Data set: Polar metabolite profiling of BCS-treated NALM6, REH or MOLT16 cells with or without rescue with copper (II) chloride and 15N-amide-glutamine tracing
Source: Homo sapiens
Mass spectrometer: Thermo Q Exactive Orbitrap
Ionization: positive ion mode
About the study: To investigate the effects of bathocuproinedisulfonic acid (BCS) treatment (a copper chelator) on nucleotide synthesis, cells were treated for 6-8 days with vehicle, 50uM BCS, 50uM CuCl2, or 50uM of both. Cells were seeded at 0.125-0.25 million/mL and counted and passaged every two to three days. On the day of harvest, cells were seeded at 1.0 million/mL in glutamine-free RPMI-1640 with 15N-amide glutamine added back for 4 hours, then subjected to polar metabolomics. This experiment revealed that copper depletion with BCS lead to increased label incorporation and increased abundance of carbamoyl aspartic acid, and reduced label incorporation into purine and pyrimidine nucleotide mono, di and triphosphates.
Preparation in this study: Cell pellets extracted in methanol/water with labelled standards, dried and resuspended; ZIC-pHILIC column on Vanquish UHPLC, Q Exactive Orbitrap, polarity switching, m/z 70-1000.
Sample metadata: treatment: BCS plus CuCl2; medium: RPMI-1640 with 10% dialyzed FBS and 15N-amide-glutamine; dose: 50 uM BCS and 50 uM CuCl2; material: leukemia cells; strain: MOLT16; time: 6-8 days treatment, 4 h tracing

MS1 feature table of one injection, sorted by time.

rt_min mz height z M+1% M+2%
6.48 214.180 6.8e4 - - -
6.51 232.081 8.2e5 - - -
6.51 189.087 3.4e5 - - -
6.51 320.022 7.7e4 - - -
6.51 114.103 6.9e4 - - -
6.53 214.071 5.3e5 - - -
6.53 212.056 3.8e5 - - -
6.53 459.975 1.8e5 - - -
6.53 123.075 9.4e4 - - -
6.53 113.108 7.3e4 - - -
6.53 107.061 7.0e4 - - -
6.56 124.083 1.6e5 - - -
6.56 169.061 7.4e4 - - -
6.56 413.021 6.8e4 - - -
6.56 194.085 6.4e4 - - -
6.58 217.045 6.0e5 - - -
6.58 428.083 4.1e5 - - -
6.58 248.114 1.4e5 - - -
6.58 258.060 1.2e5 - - -
6.58 166.109 1.0e5 - - -
6.58 141.085 9.8e4 - - -
6.58 146.081 9.6e4 - - -
6.58 276.195 9.3e4 - - -
6.58 231.135 8.6e4 - - -
6.58 217.108 8.5e4 - - -
6.58 179.129 8.3e4 - - -
6.58 123.041 7.4e4 - - -
6.58 219.135 7.3e4 - - -
6.61 393.289 8.5e4 - - -
6.61 289.102 6.4e4 - - -
6.63 172.142 8.8e4 - - -
6.65 152.057 4.3e5 - - -
6.65 165.087 1.5e5 - - -
6.65 380.090 1.4e5 - - -
6.65 156.113 7.3e4 - - -
6.68 197.056 3.4e5 - - -
6.68 218.066 1.7e5 - - -
6.68 233.085 9.6e4 - - -
6.68 501.002 7.6e4 - - -
6.68 290.086 7.5e4 - - -
6.68 167.034 5.9e4 - - -
6.70 180.051 8.4e4 - - -
6.70 201.051 8.1e4 - - -
6.70 142.123 8.0e4 - - -
6.73 232.094 1.7e5 - - -
6.73 188.056 9.3e4 - - -
6.75 146.045 4.2e5 - - -
6.75 166.071 1.5e5 - - -
6.75 224.114 1.2e5 - - -
6.75 165.066 6.9e4 - - -
6.75 460.977 6.7e4 - - -
6.78 178.123 1.9e5 - - -
6.78 345.085 1.0e5 - - -
6.78 167.045 7.7e4 - - -
6.78 251.095 7.0e4 - - -
6.78 210.061 6.7e4 - - -
6.78 202.181 6.1e4 - - -
6.82 90.548 2.2e5 - - -
6.82 203.139 1.4e5 - - -
6.82 200.056 7.6e4 - - -
6.82 90.659 6.1e4 - - -
6.85 830.904 1.7e5 - - -
6.85 202.119 1.2e5 - - -
6.85 309.226 1.0e5 - - -
6.85 229.199 6.5e4 - - -
6.87 436.930 1.6e5 - - -
6.87 496.939 1.2e5 - - -
6.87 329.004 1.1e5 - - -
6.87 194.118 7.5e4 - - -
6.90 278.086 2.0e5 - - -
6.90 102.128 1.4e5 - - -
6.90 460.041 1.1e5 - - -
6.90 207.061 7.2e4 - - -
6.90 846.863 7.1e4 - - -
6.92 223.119 1.1e5 - - -
6.92 151.087 1.0e5 - - -
6.92 491.925 9.2e4 - - -
6.92 231.135 8.8e4 - - -
6.92 134.081 8.0e4 - - -
6.92 100.051 7.4e4 - - -
6.92 150.113 6.7e4 - - -
6.92 141.085 6.6e4 - - -
6.95 90.091 1.9e5 - - -
6.95 630.046 1.2e5 - - -
6.95 252.047 8.2e4 - - -
6.95 164.067 6.8e4 - - -
6.95 242.175 6.1e4 - - -
6.97 836.908 6.8e5 1 35 23
6.97 852.883 1.6e5 - - -
6.97 300.068 1.1e5 - - -
6.97 513.086 7.6e4 - - -
7.00 397.144 1.0e5 - - -
7.00 302.242 9.9e4 - - -
7.00 251.185 8.8e4 - - -
7.00 349.122 6.5e4 - - -
7.00 302.015 5.8e4 - - -
7.02 132.095 2.7e5 - - -
7.02 232.042 1.1e5 - - -
7.02 413.140 8.7e4 - - -
7.04 177.088 2.2e5 - - -
